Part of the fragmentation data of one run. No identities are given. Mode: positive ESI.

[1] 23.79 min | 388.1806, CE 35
126.9874(2)
144.9598(11)
162.8719(22)
208.9877(85)
324.9356(100)

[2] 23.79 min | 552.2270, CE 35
164.9981(15)
182.0478(100)

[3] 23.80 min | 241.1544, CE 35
83.9514(22)
97.9752(3)
127.9892(30)
144.0721(17)
157.9778(3)
168.0662(4)
195.0292(2)
195.9987(100)
213.2099(4)
223.0957(5)

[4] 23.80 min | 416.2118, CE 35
133.8438(27)
150.0642(25)
152.0417(100)
313.8233(44)
316.3853(28)
340.9800(45)
352.3008(46)
352.9141(50)
380.7959(34)
399.3750(25)

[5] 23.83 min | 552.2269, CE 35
164.9703(15)
182.0938(100)

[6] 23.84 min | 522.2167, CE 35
164.9516(11)
181.9833(100)
332.2666(3)
503.0218(2)
503.9948(7)

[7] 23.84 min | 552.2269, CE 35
164.9530(12)
182.0861(100)
183.1231(18)
228.0276(2)
435.2545(3)
437.2776(2)

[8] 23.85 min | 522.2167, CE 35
164.9774(13)
182.0578(100)
395.1960(3)

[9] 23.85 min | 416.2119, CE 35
152.0676(100)
182.9796(18)
318.2237(22)
352.8165(55)
371.3921(22)
372.0934(26)
378.0161(25)
398.7081(75)
399.4405(47)
407.4404(28)

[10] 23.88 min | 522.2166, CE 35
165.0169(15)
182.0334(100)
504.2617(3)

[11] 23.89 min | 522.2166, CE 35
164.9661(14)
182.0646(100)
392.2419(3)

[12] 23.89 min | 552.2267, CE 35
165.0280(9)
181.9558(100)
183.0045(15)
425.2944(2)
434.9901(10)
487.6955(3)
535.1864(2)

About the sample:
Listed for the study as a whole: Petroselinum crispum, blank sample
Mass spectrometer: LTQ-FT (Thermo Fisher Scientific)
Sample: cultivar: Paramount; organism: Petroselinum crispum; tissue: root; treatment: cultivation shelf grown, 34S labeled
Study: LC-MS analysis of parsley
